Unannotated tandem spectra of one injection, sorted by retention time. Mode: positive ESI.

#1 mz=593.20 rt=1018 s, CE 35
major (15-100%): 205.17; 188.21
minor (0-15%): 575.26; 388.91; 381.21

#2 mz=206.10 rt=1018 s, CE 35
major (15-100%): 189.16
minor (0-15%): 188.32

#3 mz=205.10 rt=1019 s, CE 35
major (15-100%): 188.19

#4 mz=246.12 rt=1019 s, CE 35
major (15-100%): 237.26; 229.15; 228.30; 218.17; 204.13; 177.22; 145.29
minor (0-15%): 240.84; 230.89; 225.09; 202.40; 190.97; 190.06; 171.93; 170.93; 148.23; 146.24; 100.30

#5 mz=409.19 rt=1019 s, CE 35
major (15-100%): 205.10; 188.15
minor (0-15%): 287.29; 146.28

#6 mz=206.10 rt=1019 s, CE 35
major (15-100%): 189.20; 188.35

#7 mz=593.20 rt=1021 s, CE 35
major (15-100%): 205.19; 188.10
minor (0-15%): 553.00; 395.30; 381.21

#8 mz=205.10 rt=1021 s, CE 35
major (15-100%): 188.15

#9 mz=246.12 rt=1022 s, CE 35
major (15-100%): 236.95; 228.08; 217.86; 209.24; 204.05; 200.01; 190.08; 171.10; 159.27
minor (0-15%): 237.66; 234.04; 229.23; 218.47; 211.25; 210.37; 205.04; 186.15; 99.95

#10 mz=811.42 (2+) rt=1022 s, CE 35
major (15-100%): 1165.51; 788.47; 737.40; 736.73; 722.87; 680.46
minor (0-15%): 1222.58; 1166.44; 1164.53; 1066.46; 995.40; 794.16; 793.36; 738.01; 727.99; 681.36; 679.75; 666.15

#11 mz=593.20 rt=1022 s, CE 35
major (15-100%): 205.14; 188.16
minor (0-15%): 584.07; 548.63; 546.08; 534.83; 381.15; 349.38

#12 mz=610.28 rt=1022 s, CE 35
major (15-100%): 578.23; 449.23; 448.26; 398.28; 397.20; 195.16
minor (0-15%): 593.17; 592.09; 577.26; 437.21; 436.24; 369.23; 368.20; 366.27; 365.25; 236.28; 224.07; 196.22

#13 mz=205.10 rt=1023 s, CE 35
major (15-100%): 188.17

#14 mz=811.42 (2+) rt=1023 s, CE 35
major (15-100%): 1165.56; 788.46; 736.91; 680.25
minor (0-15%): 1222.57; 1221.61; 1166.53; 1164.52; 1066.47; 1065.48; 995.42; 793.63; 737.86; 728.03; 723.47; 722.77; 680.90; 666.23

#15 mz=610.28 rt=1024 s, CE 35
major (15-100%): 578.31; 449.19; 448.20; 398.21; 397.24
minor (0-15%): 593.14; 592.14; 577.26; 437.22; 436.23; 435.56; 369.12; 368.18; 366.28; 365.22; 236.21; 196.16; 195.18

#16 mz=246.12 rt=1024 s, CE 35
major (15-100%): 229.15; 228.09; 221.79; 217.09; 204.18; 199.94; 171.01
minor (0-15%): 216.41; 211.20; 205.06; 203.36; 190.29; 189.60; 186.46; 182.29; 180.14; 158.13; 134.69

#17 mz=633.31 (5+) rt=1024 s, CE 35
major (15-100%): 746.50; 717.89; 620.89; 597.50
minor (0-15%): 769.84; 747.36; 745.08; 742.51; 741.62; 713.77; 622.90; 619.44; 617.54; 615.75; 607.21; 603.35; 599.83; 593.81

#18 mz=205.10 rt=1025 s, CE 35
major (15-100%): 188.12

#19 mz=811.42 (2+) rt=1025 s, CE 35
major (15-100%): 1165.55; 788.31; 737.45; 736.77; 680.90; 680.16; 666.31
minor (0-15%): 1222.52; 1166.55; 1164.57; 1066.50; 1065.42; 995.41; 793.69; 789.05; 728.52; 723.52; 722.77

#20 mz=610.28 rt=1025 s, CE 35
major (15-100%): 578.24; 449.17; 448.18; 398.21; 397.20; 195.09
minor (0-15%): 592.29; 577.23; 437.13; 436.18; 434.21; 369.28; 368.27; 366.31; 365.22; 237.18; 236.15; 196.20

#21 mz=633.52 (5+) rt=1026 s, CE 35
major (15-100%): 746.45; 745.21; 717.80; 620.92; 610.85; 597.40
minor (0-15%): 763.02; 742.03; 740.72; 734.11; 730.29; 713.28; 622.99; 614.57; 606.97; 603.30; 596.58; 593.95

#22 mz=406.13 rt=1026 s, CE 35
major (15-100%): 352.92; 335.09; 249.12; 231.06; 207.19; 189.15; 165.26
minor (0-15%): 388.66; 370.89; 334.39; 317.01; 266.04; 248.09; 171.03; 147.14; 133.22; 127.26

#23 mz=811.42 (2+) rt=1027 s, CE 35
major (15-100%): 1165.60; 737.06; 736.44; 722.91; 680.47
minor (0-15%): 1222.59; 1164.63; 1066.46; 995.47; 793.65; 788.88; 788.22; 737.99; 728.49; 681.46; 679.87; 667.01; 666.11

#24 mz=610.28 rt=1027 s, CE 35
major (15-100%): 578.19; 449.24; 448.24; 398.24; 397.22; 195.10
minor (0-15%): 593.23; 592.32; 577.25; 437.22; 436.20; 369.22; 368.14; 366.19; 365.18; 337.18; 236.22; 196.22

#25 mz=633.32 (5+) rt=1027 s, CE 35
major (15-100%): 746.69; 717.98; 621.11; 597.55; 593.97
minor (0-15%): 746.00; 745.08; 730.90; 720.56; 713.85; 713.12; 619.13; 610.70; 607.47; 606.71; 603.51; 599.65; 596.77

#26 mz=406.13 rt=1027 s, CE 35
major (15-100%): 353.07; 334.91; 266.09; 249.09; 230.91; 207.20; 189.10; 165.14
minor (0-15%): 388.97; 370.76; 352.40; 317.02; 248.10; 183.34; 133.09

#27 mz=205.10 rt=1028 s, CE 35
major (15-100%): 188.13

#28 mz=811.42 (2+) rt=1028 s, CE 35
major (15-100%): 1165.51; 1164.45; 788.19; 736.95; 736.29; 722.73; 680.15; 666.19
minor (0-15%): 1222.51; 1221.51; 1166.59; 1066.45; 1065.37; 994.38; 793.67; 788.94; 728.18; 680.89

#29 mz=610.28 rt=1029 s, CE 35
major (15-100%): 578.25; 449.21; 448.17; 398.23; 397.23; 195.14
minor (0-15%): 593.23; 592.24; 577.20; 437.22; 436.17; 369.29; 368.11; 366.22; 365.21; 237.22; 236.20; 196.24

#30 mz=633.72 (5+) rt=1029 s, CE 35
major (15-100%): 747.02; 746.41; 742.39; 721.02; 718.01; 713.48; 623.16; 620.94; 619.46; 610.75; 597.51; 593.95
minor (0-15%): 763.41; 745.43; 734.26; 730.87; 720.06; 607.08

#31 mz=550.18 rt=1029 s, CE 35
major (15-100%): 537.70; 532.17; 531.35; 529.51; 514.69; 513.82; 444.67; 417.36; 416.73; 356.19; 352.99; 338.95; 338.12; 320.28; 302.88; 302.02; 195.07; 177.17

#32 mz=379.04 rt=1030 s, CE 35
major (15-100%): 311.02; 310.11

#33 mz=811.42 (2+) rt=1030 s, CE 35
major (15-100%): 1165.48; 788.53; 737.47; 736.79; 722.96; 680.47; 666.46
minor (0-15%): 1222.55; 1166.44; 1164.47; 1066.51; 1065.37; 995.49; 994.39; 794.08; 793.21; 727.74; 679.74

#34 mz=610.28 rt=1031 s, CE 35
major (15-100%): 578.21; 449.19; 448.22; 398.23; 397.21; 195.13
minor (0-15%): 592.21; 577.20; 437.26; 436.24; 435.41; 434.25; 369.16; 368.20; 366.24; 365.22; 236.18; 196.21

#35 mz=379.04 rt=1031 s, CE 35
major (15-100%): 311.02; 310.13

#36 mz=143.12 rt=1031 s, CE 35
major (15-100%): 125.15
minor (0-15%): 122.81; 122.14; 115.23; 102.18; 97.25; 71.32

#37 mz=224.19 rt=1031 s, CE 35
major (15-100%): 207.15; 206.53; 183.04
minor (0-15%): 215.18; 208.07; 202.59; 201.00; 196.72; 188.85; 178.03; 175.34; 167.24; 165.14; 159.24; 158.08; 154.33; 153.18; 121.24

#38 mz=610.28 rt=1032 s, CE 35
major (15-100%): 578.34; 449.15; 448.17; 398.20; 397.20
minor (0-15%): 577.23; 437.14; 436.16; 435.26; 369.18; 368.22; 366.21; 365.20; 237.29; 236.21; 196.25; 195.18; 174.25

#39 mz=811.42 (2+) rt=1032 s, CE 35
major (15-100%): 1165.59; 788.49; 737.54; 736.76; 680.68; 679.91; 666.35
minor (0-15%): 1222.55; 1166.52; 1164.75; 1067.44; 1066.48; 1065.64; 995.50; 793.90; 793.19; 723.42; 722.76

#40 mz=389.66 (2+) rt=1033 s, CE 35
major (15-100%): 562.22; 381.01; 217.12; 200.15
minor (0-15%): 735.21; 680.20; 588.13; 563.21; 561.54; 545.24; 544.22; 434.17; 375.63; 372.24; 354.20; 323.10; 281.73; 156.20

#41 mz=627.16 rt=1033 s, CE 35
major (15-100%): 464.96; 303.10
minor (0-15%): 609.36; 608.30; 585.42; 414.09

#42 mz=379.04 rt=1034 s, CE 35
major (15-100%): 310.93; 309.92

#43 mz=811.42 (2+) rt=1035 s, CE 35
major (15-100%): 1165.46; 788.51; 737.45; 736.79; 680.33
minor (0-15%): 1222.49; 1221.62; 1166.52; 1164.49; 1066.47; 1065.55; 995.33; 994.39; 793.68; 728.13; 723.49; 722.82; 666.34

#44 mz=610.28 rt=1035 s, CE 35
major (15-100%): 578.23; 577.22; 449.31; 448.19; 398.23; 397.18; 195.10
minor (0-15%): 593.23; 592.22; 437.15; 436.17; 369.22; 368.06; 366.18; 365.14; 237.18; 236.18; 196.21

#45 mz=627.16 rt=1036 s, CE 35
major (15-100%): 464.99; 303.18
minor (0-15%): 609.45; 608.45; 573.88; 415.27; 414.61

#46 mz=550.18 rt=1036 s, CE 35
major (15-100%): 537.61; 532.09; 525.99; 514.21; 501.54; 494.02; 481.92; 478.56; 469.36; 462.35; 453.22; 452.43; 417.11; 399.08; 388.01; 336.71; 289.61; 195.25

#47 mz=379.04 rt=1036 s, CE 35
major (15-100%): 310.97; 310.07

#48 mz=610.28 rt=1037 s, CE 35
major (15-100%): 578.38; 449.23; 448.24; 398.22; 397.22; 195.14
minor (0-15%): 593.26; 592.26; 577.59; 437.18; 436.19; 369.18; 368.06; 366.33; 365.18; 237.32; 236.34; 196.23

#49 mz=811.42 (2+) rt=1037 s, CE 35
major (15-100%): 1165.54; 788.28; 737.01; 736.34; 680.21; 666.26
minor (0-15%): 1222.61; 1166.62; 1164.64; 1066.40; 1065.45; 794.11; 793.47; 788.94; 728.12; 723.45; 722.79; 680.87

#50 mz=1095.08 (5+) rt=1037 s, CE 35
major (15-100%): 1459.84; 1427.36; 1426.64; 1340.26; 1335.87
minor (0-15%): 1453.57; 1421.70; 1420.91; 1333.35; 1331.32; 1322.21; 1304.75; 1293.56; 1273.14; 1068.94; 1066.93; 980.48; 597.93

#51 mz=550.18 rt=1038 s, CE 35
major (15-100%): 537.68; 532.93; 532.05; 494.36; 488.58; 485.33; 484.41; 468.77; 437.51; 429.86; 376.17; 353.01; 301.92
minor (0-15%): 542.46; 522.68; 517.69; 320.20; 177.12

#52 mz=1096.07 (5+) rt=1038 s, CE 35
major (15-100%): 1460.06; 1427.87; 1427.15; 1421.56; 1340.69; 1336.20
minor (0-15%): 1460.93; 1323.09; 1305.21; 1303.88; 1294.12; 1288.09; 1284.97; 1072.60; 1068.97; 1067.22; 798.80; 598.03

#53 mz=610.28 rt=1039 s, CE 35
major (15-100%): 578.34; 449.19; 448.20; 398.25; 397.24; 195.19
minor (0-15%): 593.17; 592.24; 577.28; 437.22; 436.16; 435.44; 369.21; 368.26; 366.26; 365.23; 236.24; 196.24

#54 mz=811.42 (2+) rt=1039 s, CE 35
major (15-100%): 1165.55; 736.89; 680.38
minor (0-15%): 1222.59; 1166.62; 1164.55; 1066.49; 1065.57; 793.58; 788.95; 788.26; 737.91; 728.09; 723.41; 722.73; 681.40; 666.43; 665.83

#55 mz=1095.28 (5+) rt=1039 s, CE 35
major (15-100%): 1459.81; 1426.83; 1340.13; 1335.74
minor (0-15%): 1939.26; 1454.01; 1448.50; 1421.01; 1331.84; 1328.42; 1297.76; 1292.99; 1287.80; 1284.32; 1068.69; 980.51; 798.05; 597.88

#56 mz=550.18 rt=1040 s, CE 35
major (15-100%): 537.68; 533.11; 532.26; 511.69; 491.00; 489.89; 486.83; 485.00; 475.20; 468.43; 459.82; 453.42; 451.20; 420.09; 388.17; 385.37; 371.99; 320.68

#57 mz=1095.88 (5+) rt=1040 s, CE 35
major (15-100%): 1460.09; 1427.52; 1426.68; 1341.07; 1340.44; 1335.85; 1293.65; 1067.18
minor (0-15%): 1421.64; 1336.72; 1333.35; 1322.66; 1305.01; 1273.19; 1072.51; 1068.77; 1063.96; 491.27

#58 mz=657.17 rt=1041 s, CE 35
major (15-100%): 494.94; 333.09
minor (0-15%): 441.23; 318.14

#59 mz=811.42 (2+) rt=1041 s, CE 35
major (15-100%): 1165.52; 788.53; 737.42; 736.76; 723.00; 680.23; 666.46
minor (0-15%): 1223.58; 1222.56; 1166.62; 1164.42; 1066.49; 1065.47; 995.40; 793.67; 727.82; 680.96; 665.83

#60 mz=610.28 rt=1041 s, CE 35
major (15-100%): 578.36; 449.28; 448.19; 398.21; 397.25
minor (0-15%): 592.27; 577.34; 437.27; 436.26; 435.28; 369.27; 368.27; 366.27; 365.28; 237.27; 236.22; 196.21; 195.12

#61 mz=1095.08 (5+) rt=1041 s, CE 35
major (15-100%): 1426.78; 1421.46; 1340.74; 1339.97; 1335.85; 1322.68; 1304.45; 1297.59; 1293.22; 598.08
minor (0-15%): 1939.97; 1657.93; 1427.62; 1300.12; 1272.06; 1069.00; 1066.70; 1046.98

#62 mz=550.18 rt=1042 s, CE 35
major (15-100%): 541.05; 532.97; 532.12; 513.94; 500.35; 498.02; 494.72; 485.84; 469.47; 438.71; 433.02; 387.95; 370.63; 368.44; 308.78
minor (0-15%): 530.98; 459.83; 177.14

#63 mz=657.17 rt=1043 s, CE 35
major (15-100%): 494.90; 333.04
minor (0-15%): 441.16; 318.14

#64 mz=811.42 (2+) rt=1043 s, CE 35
major (15-100%): 1165.50; 788.32; 737.50; 736.75; 722.81; 681.06; 680.29; 666.18
minor (0-15%): 1222.58; 1221.48; 1166.57; 1164.58; 1066.42; 995.42; 793.81; 788.99; 728.09; 666.99

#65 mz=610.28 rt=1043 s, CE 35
major (15-100%): 578.25; 449.14; 448.17; 398.20; 397.18; 366.20
minor (0-15%): 593.30; 592.28; 577.26; 437.17; 436.16; 369.20; 368.22; 365.24; 237.26; 236.15; 196.16; 195.10

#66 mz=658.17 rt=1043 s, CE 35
major (15-100%): 496.04; 494.91; 334.08; 333.06
minor (0-15%): 442.18; 441.13

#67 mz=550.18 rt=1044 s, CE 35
major (15-100%): 541.36; 536.35; 532.35; 523.08; 512.25; 506.22; 485.99; 475.09; 473.67; 468.94; 460.11; 452.85; 441.33; 388.14; 377.95; 370.23; 356.36; 351.28

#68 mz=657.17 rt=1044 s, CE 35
major (15-100%): 494.92; 333.08
minor (0-15%): 441.28; 318.10

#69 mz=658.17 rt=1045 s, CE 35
major (15-100%): 495.96; 495.09; 334.17; 333.06
minor (0-15%): 442.27; 441.24

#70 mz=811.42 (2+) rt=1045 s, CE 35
major (15-100%): 788.44; 736.91; 680.48
minor (0-15%): 1222.50; 1221.59; 1166.62; 1165.54; 1164.55; 1066.46; 1065.47; 995.53; 793.67; 727.71; 723.47; 722.75; 679.79; 667.06; 666.19

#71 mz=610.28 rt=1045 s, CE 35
major (15-100%): 578.24; 449.23; 448.20; 398.21; 397.21; 195.15
minor (0-15%): 593.22; 592.25; 577.25; 437.16; 436.12; 369.22; 368.15; 366.19; 365.20; 237.20; 236.24; 196.13

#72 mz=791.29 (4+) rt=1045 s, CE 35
major (15-100%): 1010.79; 1000.61; 963.78; 951.63; 775.42; 771.23
minor (0-15%): 1006.42; 1005.37; 1001.41; 995.00; 964.61; 950.90; 776.28; 772.81; 770.38; 768.27; 766.49; 756.76

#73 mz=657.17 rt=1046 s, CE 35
major (15-100%): 494.96; 333.09
minor (0-15%): 441.17; 318.08

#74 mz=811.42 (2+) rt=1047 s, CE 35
major (15-100%): 1165.52; 788.41; 737.43; 736.72; 680.60; 679.95
minor (0-15%): 1222.60; 1221.71; 1166.59; 1164.47; 1066.49; 1065.41; 793.58; 728.54; 723.39; 722.78; 666.86; 666.14

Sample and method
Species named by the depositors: Spinacia oleracea
Mass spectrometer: LTQ-FT (Thermo Fisher Scientific)
Sample: organism: Spinacia oleracea; tissue: leaf; cultivar: Nihon
Study: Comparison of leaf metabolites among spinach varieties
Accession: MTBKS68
